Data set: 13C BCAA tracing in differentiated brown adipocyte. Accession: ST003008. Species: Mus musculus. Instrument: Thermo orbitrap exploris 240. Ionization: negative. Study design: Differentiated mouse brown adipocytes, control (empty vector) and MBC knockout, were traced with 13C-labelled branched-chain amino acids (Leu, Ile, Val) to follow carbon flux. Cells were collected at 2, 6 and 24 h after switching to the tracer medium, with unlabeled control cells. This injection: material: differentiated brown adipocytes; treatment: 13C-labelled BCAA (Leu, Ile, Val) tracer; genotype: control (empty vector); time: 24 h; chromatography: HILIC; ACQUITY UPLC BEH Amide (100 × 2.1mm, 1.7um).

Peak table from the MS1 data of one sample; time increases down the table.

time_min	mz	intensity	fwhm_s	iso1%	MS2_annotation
0.79	157.1234	8.7e6	5	10	C9H17O2-
0.79	204.9812	3.0e6	6	7	C6H5O6S-
0.79	143.1078	1.6e6	13	9
0.80	163.0401	3.7e6	8	10
0.80	135.0759	3.0e6	2	-
0.82	153.9816	1.6e7	7	-
0.82	158.9773	1.2e6	5	-
0.83	129.0558	5.6e6	3	6
0.83	119.9761	2.4e6	12	2	C2H2NO3S-
0.85	351.2204	1.5e6	5	14
0.85	206.9613	1.1e6	12	8
0.86	202.9673	1.1e7	10	9	C8H5Cl2O2-
0.86	146.9660	2.7e6	3	-
0.87	112.9881	5.3e6	30	-	C4HO4-
0.90	220.0535	1.4e6	4	-
0.92	199.1705	1.2e6	6	12
0.93	115.0038	1.2e6	7	5
0.95	135.0760	2.2e8	3	0
0.95	220.0535	1.7e6	6	-
0.96	122.9759	9.1e6	4	-	C2H3O4S-
0.96	217.0790	2.3e6	11	5
0.96	129.0580	1.6e6	4	7
0.97	130.0592	6.3e6	6	9
0.97	293.1412	3.4e6	7	-
0.97	287.1210	2.2e6	7	7
0.99	135.0759	2.8e8	7	0
0.99	129.0558	9.7e7	8	0
0.99	134.0726	1.5e7	10	8
0.99	157.1234	2.7e6	4	10	C9H17O2-
0.99	202.0722	1.2e6	9	-
1.00	122.9759	1.3e7	3	-	C2H3O4S-
1.00	146.9660	3.1e6	18	-
1.00	191.9520	2.5e6	3	-
1.03	347.0162	1.7e6	6	9
1.05	122.9759	2.2e7	6	-	C2H3O4S-
1.08	270.9549	1.4e6	16	-
1.09	144.9618	1.5e7	5	-
1.09	193.9491	1.7e6	5	7
1.11	207.9534	1.7e6	27	-
1.11	203.0743	1.2e6	24	-
1.12	188.9455	1.8e6	8	-
1.13	202.0788	3.1e8	15	15
1.15	188.9516	2.8e8	10	8	C7H3Cl2O2-
1.15	144.9618	2.0e7	7	6
1.15	380.9072	6.2e6	8	14
1.15	402.8893	4.7e6	11	20
1.15	378.9102	4.3e6	8	17
1.15	400.8922	3.4e6	11	17
1.15	120.0569	2.8e6	3	-
1.15	80.9168	2.4e6	3	-
1.15	148.9559	2.3e6	10	8
1.15	78.9189	2.3e6	3	-
1.15	273.9294	1.8e6	45	-
1.15	190.9442	1.6e6	8	-
1.15	275.9264	1.4e6	15	-
1.15	284.9397	1.3e6	15	-
1.15	246.9103	1.2e6	15	-
1.16	192.9457	2.9e7	10	8
1.16	235.0825	1.9e6	14	10	C9H15O7-
1.16	190.9430	1.6e6	9	-
1.18	202.0729	2.5e6	10	-
1.18	188.9589	1.2e6	8	-
1.19	80.9169	1.1e7	5	-
1.19	78.9189	1.0e7	5	-
1.19	188.9560	1.6e6	10	-
1.21	202.0849	2.0e6	30	-
1.21	202.0837	1.9e6	15	-
1.21	190.9548	1.4e6	7	-
1.22	119.0536	3.7e6	3	-
1.22	140.9864	1.6e6	11	-	C2H5O5S-
1.24	120.0569	1.1e8	4	0
1.25	122.9758	3.9e7	14	-	C2H3O4S-
1.25	115.0401	2.3e7	6	6	C5H7O3-
1.25	134.0726	6.6e6	8	-
1.27	120.0569	1.4e8	5	0
1.27	202.0515	1.3e6	14	14
1.28	135.0759	1.2e8	11	-
1.28	115.0402	2.5e7	11	6	C5H7O3-
1.28	119.0536	5.2e6	29	-
1.28	202.0737	1.6e6	6	-
1.29	223.0824	2.4e6	3	-
1.31	276.1454	5.9e6	15	-
1.32	120.0569	1.3e8	6	-
1.32	134.0726	6.6e6	3	-
1.32	146.9589	5.7e6	9	-
1.34	122.9758	4.4e7	7	-	C2H3O4S-
1.34	129.0558	4.1e7	9	7	C6H9O3-
1.35	135.0759	1.2e8	9	-
1.35	112.9880	3.2e6	11	15	C4HO4-
1.37	146.9660	2.9e6	14	-
1.37	140.9864	2.1e6	10	-	C2H5O5S-
1.38	146.9588	3.3e6	3	-
1.40	124.9716	2.1e6	21	-
1.40	140.9864	1.9e6	3	-	C2H5O5S-
1.40	135.0793	1.3e6	12	-
1.42	223.0824	7.6e6	9	10	C8H15O7-
1.42	144.9618	6.3e6	9	-
1.44	115.0402	2.1e7	3	-	C5H7O3-
1.45	122.9759	4.1e7	4	-	C2H3O4S-
1.47	120.0543	1.2e6	8	-
1.48	122.9758	4.3e7	11	-	C2H3O4S-
1.48	115.0402	2.3e7	4	6	C5H7O3-
1.48	202.9673	3.8e6	5	-	C8H5Cl2O2-
1.48	204.9643	2.2e6	19	-
1.48	140.9864	2.0e6	4	-	C2H5O5S-
1.50	207.9534	2.4e6	25	-
1.53	202.0788	2.0e8	19	-
1.53	189.9550	9.5e6	6	-
1.53	144.9618	8.8e6	8	-
1.54	112.9880	2.8e6	21	-	C4HO4-
1.56	202.0731	1.6e6	16	-
1.58	140.9864	2.0e6	13	-	C2H5O5S-
1.58	188.9471	1.1e6	11	-
1.60	170.9969	2.4e6	3	-	C3H7O6S-
1.63	400.8922	1.9e6	20	-
1.64	115.0402	2.2e7	10	-	C5H7O3-
1.64	170.9969	8.0e6	8	4	C3H7O6S-
1.64	146.9589	6.1e6	17	-
1.66	120.0569	1.2e8	4	-
1.66	402.8893	2.6e6	20	15
1.67	122.9758	3.4e7	4	-	C2H3O4S-
1.67	115.0402	2.2e7	7	-	C5H7O3-
1.67	144.9618	9.6e6	9	-
1.67	378.9102	1.2e6	19	20
1.69	111.0201	3.3e6	10	6
1.69	380.9072	1.6e6	17	17
1.70	189.9550	1.0e7	13	4
1.71	120.0569	1.0e8	3	-
1.71	202.0739	1.4e6	4	-
1.73	133.0507	1.6e6	6	7
1.73	124.9716	1.6e6	4	-
1.76	146.9660	2.2e6	19	-
1.77	122.9758	3.2e7	13	-	C2H3O4S-
1.77	155.0018	1.5e6	26	-
1.81	166.0510	4.7e6	7	-	Pyridoxal, C8H9NO3 [M-H]-
1.81	155.0018	1.8e6	8	-
1.83	91.0586	1.9e6	10	-
1.95	304.0789	6.3e6	8	11
1.96	141.0170	3.0e6	20	5
1.98	277.0598	7.9e6	6	12
1.98	193.0718	1.7e6	8	8	C7H13O6-
1.98	89.0244	1.6e6	6	-
1.98	165.0557	1.6e6	5	-
1.99	122.9758	3.2e7	9	-	C2H3O4S-
1.99	166.0510	5.3e6	14	8	Pyridoxal, C8H9NO3 [M-H]-
1.99	232.9248	3.0e6	18	-
1.99	155.0018	2.5e6	5	-
1.99	140.9864	2.1e6	13	-	C2H5O5S-
1.99	267.1087	1.4e6	11	10	C10H19O8-
1.99	124.9716	1.4e6	29	-
1.99	116.9286	1.3e6	4	-
1.99	135.0452	1.2e6	4	-
2.00	241.0831	3.0e7	7	13	C10H13N2O5-
2.00	301.1043	2.0e7	7	15	C12H17N2O7-
2.00	172.9579	9.4e6	16	-
2.00	179.0353	9.3e6	3	-
2.00	356.1031	2.8e6	8	14
2.00	210.9737	2.5e6	16	3
2.00	121.0296	1.5e6	5	-
2.00	232.9792	1.5e6	16	-
2.00	154.9474	1.4e6	7	-
2.02	203.0822	1.6e7	8	-
2.02	191.0733	1.3e7	13	6
2.02	111.0201	5.2e6	7	-
2.02	190.0770	3.3e6	10	5
2.02	242.1763	1.3e6	7	13
2.02	340.1068	1.3e6	6	13
2.03	91.0401	5.6e6	4	4	C3H7O3-
2.05	151.0612	5.3e7	6	-
2.05	165.0557	3.8e6	4	-	C9H9O3-
2.05	155.0018	2.9e6	4	3
2.05	211.0280	1.3e6	12	-
2.08	148.0616	1.5e6	12	7
2.09	91.0401	6.7e6	8	3	C3H7O3-
2.09	141.0172	1.6e6	5	-
2.11	225.0437	5.9e6	11	7	C7H13O6S-
2.11	121.0296	5.7e6	4	-	C7H5O2-
2.11	132.9963	2.1e6	12	4	C4H5O3S-
2.12	151.0612	5.3e7	8	6
2.13	89.0244	3.9e6	17	4	C3H5O3-
2.13	193.0538	1.9e6	12	-	C7H13O4S-
2.13	75.0088	1.3e6	9	-
2.15	121.0296	1.7e7	3	-	C7H5O2-
2.15	165.0557	1.0e7	6	12	C9H9O3-
2.15	111.0201	5.1e6	10	8
2.16	179.0350	2.1e7	20	0	C9H7O4-
2.16	180.0384	2.0e6	26	6
2.16	254.9612	1.7e6	16	-
2.16	283.2644	1.4e6	19	-
2.18	227.0674	2.1e7	4	11
2.18	255.2331	2.5e6	20	18
2.18	154.9474	1.3e6	10	-
2.18	314.9281	1.3e6	16	-
2.19	122.9758	2.4e7	16	-	C2H3O4S-
2.19	287.0887	1.0e7	16	13
2.21	112.9857	1.5e6	11	-
2.24	121.0296	4.2e7	11	7	C7H5O2-
2.25	170.9969	6.2e7	8	3	C3H7O6S-
2.25	112.9879	3.3e6	15	15
2.32	263.0442	8.0e6	14	13	C9H12ClN2O5-
2.32	407.1095	2.0e6	13	20	C18H19N2O9-
2.34	112.9879	4.3e6	6	17
2.35	290.0632	6.5e6	13	12
2.35	349.1037	4.2e6	12	18
2.37	183.0437	3.4e6	4	-
2.37	122.0331	2.0e6	4	-
2.40	137.9867	6.1e6	4	-
2.41	202.0820	1.3e6	4	-
2.43	112.9858	1.3e6	4	-
2.44	183.0437	8.8e6	4	2
2.44	141.0170	2.1e6	8	-
2.44	87.0088	2.0e6	21	-	C3H3O3-
2.44	137.0916	1.9e6	4	-
2.44	180.0337	1.7e6	5	-
2.46	203.0326	1.7e6	20	-
2.46	146.9660	1.4e6	9	-
2.47	122.9758	1.2e7	14	-	C2H3O4S-
2.48	137.9867	5.2e6	4	-
2.51	137.0916	3.9e6	4	-
2.51	146.9660	1.6e6	3	-
2.52	87.0087	4.4e7	3	-	C3H3O3-
2.52	112.9880	5.0e6	11	-
2.54	179.0352	8.5e6	5	-
2.55	87.0087	1.0e8	3	-	C3H3O3-
2.55	131.0714	1.2e6	7	-	C6H11O3-
2.56	89.0154	2.3e6	3	-
2.58	87.0087	1.8e8	3	-	C3H3O3-
2.58	121.0296	1.0e7	4	-
2.58	112.9880	4.8e6	8	-
2.61	87.0087	2.6e8	6	5	C3H3O3-
2.62	165.0557	4.2e6	7	-	C9H9O3-
2.62	146.9660	2.1e6	29	-
2.64	87.0088	2.6e8	3	5	C3H3O3-
2.64	202.0788	1.5e8	25	14
2.64	121.0296	9.2e6	8	-
2.64	137.0916	6.2e6	8	-
2.65	197.0069	5.6e6	24	11
2.65	171.9864	1.2e6	5	6
2.67	87.0088	2.5e8	3	5	C3H3O3-
2.70	87.0087	2.2e8	3	-	C3H3O3-
2.70	137.0916	6.8e6	11	-
2.70	133.0781	1.4e6	20	-
2.71	131.0714	1.9e6	4	10	C6H11O3-
2.72	87.0087	2.4e8	7	4	C3H3O3-
2.72	247.9847	1.3e6	22	10
2.74	183.0437	4.5e6	9	-
2.74	202.0824	1.7e6	3	18
2.77	89.0154	2.5e6	5	-
2.77	179.0351	1.7e6	7	-	C9H7O4-
2.77	131.0714	1.6e6	8	-	C6H11O3-
2.77	169.0119	1.3e6	6	-
2.80	155.0018	1.5e6	13	-
2.81	87.0087	1.9e8	7	0	C3H3O3-
2.81	88.0122	9.2e6	4	-
2.81	222.9643	1.5e6	27	-
2.83	137.9867	1.6e7	19	-
2.84	112.9880	3.8e6	10	-	C4HO4-
2.84	155.0018	1.6e6	4	-
2.87	87.0087	1.8e8	9	0	C3H3O3-
2.88	209.9491	1.5e6	17	-
2.90	87.0087	1.7e8	4	6	C3H3O3-
2.90	265.0567	2.2e6	16	-	C9H13O9-
2.90	169.0119	1.5e6	17	8
2.91	137.0916	5.5e6	9	-
2.93	133.0781	1.2e6	9	-
2.94	333.0918	1.4e6	23	18	C16H17N2O4S-
2.97	197.0317	7.5e6	6	7	C6H5N4O4-
2.98	255.1087	1.2e7	11	10	C9H19O8-
3.00	195.0875	3.5e6	6	-	C7H15O6-
3.00	163.0612	2.5e6	4	-	C6H11O5-
3.00	122.0725	2.5e6	3	-
3.00	155.0018	2.1e6	7	3
3.00	231.0642	1.7e6	12	7
3.00	209.9491	1.7e6	7	-
3.01	112.9880	3.0e6	11	-	C4HO4-
3.03	87.0088	4.9e7	7	-	C3H3O3-
3.03	141.0172	3.1e6	4	-
3.04	117.0558	1.8e6	4	5	C5H9O3-
3.05	195.0875	3.8e6	5	8	C7H15O6-
3.05	76.0396	2.0e6	7	-
3.07	122.0726	1.0e7	7	0
3.07	163.0612	4.5e6	6	7	C6H11O5-
3.08	204.0666	1.7e6	6	12	C11H10NO3-
3.10	141.0170	3.2e6	7	5
3.10	155.0018	2.6e6	6	-
3.10	146.9660	2.2e6	6	-
3.14	307.1124	5.0e6	9	16
3.14	151.0613	4.7e6	3	-
3.15	146.9660	2.3e6	3	-
3.15	124.9915	1.9e6	3	-
3.16	87.0088	8.9e6	6	-
3.19	151.0613	4.5e6	6	-
3.19	146.9660	2.3e6	5	-
3.19	124.9915	2.2e6	7	2	C2H5O4S-
3.19	217.0031	1.2e6	18	7
3.22	141.0170	2.8e6	4	-
3.26	209.9491	5.0e6	6	13
3.26	122.9758	2.6e6	11	-	C2H3O4S-
3.26	305.0968	1.8e6	3	15	C15H17N2O3S-
3.27	213.0172	2.2e6	8	7
3.27	182.9301	1.3e6	4	14
3.29	92.9280	3.8e6	9	-
3.29	94.9251	2.5e6	9	-
3.29	199.0380	2.3e6	7	6
3.30	306.0581	6.2e6	7	12
3.30	323.1073	1.3e6	3	15	C15H19N2O4S-
3.32	127.0168	1.2e6	13	-
3.33	202.0788	9.4e7	9	14
3.33	279.0390	8.2e7	8	12
3.33	243.0623	6.1e6	8	12
3.33	122.0726	1.3e6	4	-
3.39	201.0537	5.8e6	9	6
3.39	195.9762	1.2e6	23	-
3.40	343.0884	8.8e6	3	16
3.40	307.1124	7.7e6	3	15	C15H19N2O3S-
3.42	72.9431	1.3e6	24	-
3.43	70.9461	1.7e6	21	-
3.43	142.9730	1.7e6	13	-
3.43	140.9759	1.7e6	13	-
3.44	165.0768	1.2e6	9	7	C6H13O5-
3.55	236.0929	2.5e6	3	14	N-lactoyl-phenylalanine, C12H15NO4 [M-H]-
3.55	89.0244	1.7e6	7	-	C3H5O3-
3.55	302.0664	1.3e6	7	11
3.58	307.1124	6.6e6	4	17	C15H19N2O3S-
3.58	343.0884	5.1e6	4	16
3.60	112.9857	3.2e6	3	-
3.61	89.0244	2.2e6	3	-	C3H5O3-
3.64	176.0387	1.9e6	3	6
3.65	89.0244	2.5e6	2	4	C3H5O3-
3.65	208.1286	1.2e6	5	4
3.69	112.9857	5.7e6	9	2
3.71	152.0024	4.8e6	3	-	C3H6NO4S-
3.71	89.0244	2.9e6	5	3	C3H5O3-
3.71	196.0286	1.9e6	3	-	C5H10NO5S-
3.71	166.0180	1.5e6	2	-
3.72	202.0788	7.9e7	5	14
3.72	122.0725	7.2e7	3	0
3.72	117.0558	1.7e7	3	5	C5H9O3-
3.72	98.0248	8.0e6	3	-
3.72	209.9491	5.0e6	3	-
3.72	121.0693	2.7e6	3	-
3.72	115.0038	1.8e6	9	-
3.72	182.9301	1.4e6	3	13
3.73	151.0613	3.4e6	23	-
3.73	122.9758	1.4e6	10	-	C2H3O4S-
3.75	98.0248	9.0e6	13	11	C4H4NO2-
3.76	192.0667	1.4e7	6	6
3.76	193.0700	1.5e6	3	-
3.79	181.0507	5.8e6	2	12
3.82	146.9660	2.1e6	8	-
3.87	146.9660	2.1e6	9	-
3.90	151.0613	3.1e6	7	-
3.90	115.0037	2.4e6	7	-
3.90	112.9870	2.0e6	14	-
3.94	112.9875	1.9e6	18	-
3.96	115.0037	7.1e6	3	-
3.97	98.0248	6.5e6	11	-
3.97	101.0244	1.6e6	8	-	C4H5O3-
4.00	115.0037	7.9e6	14	16
4.00	116.0071	1.3e6	9	-
4.01	89.0244	1.2e6	5	-	C3H5O3-
4.02	115.0038	7.9e6	3	16
4.05	101.0244	1.8e6	10	11	C4H5O3-
4.08	146.9660	1.9e6	12	-
4.08	141.0170	1.3e6	10	-
4.09	134.0473	1.8e6	25	7	Adenine, C5H5N5 [M-H]-
4.11	98.0248	3.1e6	4	-
4.12	209.9491	1.8e6	15	12
4.21	209.9491	1.6e6	16	-
4.21	112.9857	1.4e6	8	-
4.22	115.0038	4.6e6	4	-
4.22	151.0613	2.8e6	11	-
4.23	98.0248	1.7e6	4	-
4.26	141.0170	1.4e6	12	-	C4H6NaO4-
4.28	146.9660	1.9e6	10	-
4.30	101.0244	1.4e6	8	-	C4H5O3-
4.37	115.0038	6.1e6	3	15
4.39	151.0612	2.6e6	3	-
4.43	89.0244	8.5e8	3	0
4.43	90.0278	5.6e7	4	11
4.44	89.0244	1.1e9	4	0
4.44	202.0788	6.2e8	5	14
4.44	187.0420	9.2e7	6	10
4.44	186.0457	2.3e7	7	10
4.44	179.0562	7.8e6	4	10
4.44	201.0382	3.4e6	7	8
4.44	203.0743	2.0e6	5	-
4.44	87.0089	1.4e6	10	-	C3H3O3-
4.44	203.0855	1.2e6	6	-
4.44	203.0863	1.2e6	7	-
4.46	90.0278	4.2e7	5	-
4.46	221.0124	3.1e6	7	14
4.47	89.0244	8.2e8	4	0
4.47	202.0822	3.8e6	7	22
4.47	202.0859	2.5e6	7	-
4.47	202.0878	1.4e6	7	-
4.49	151.0613	2.4e6	5	9
4.50	89.0245	3.2e8	3	-	C3H5O3-
4.53	89.0244	2.4e8	4	-	C3H5O3-
4.53	115.0037	6.5e6	11	-	C4H3O4-
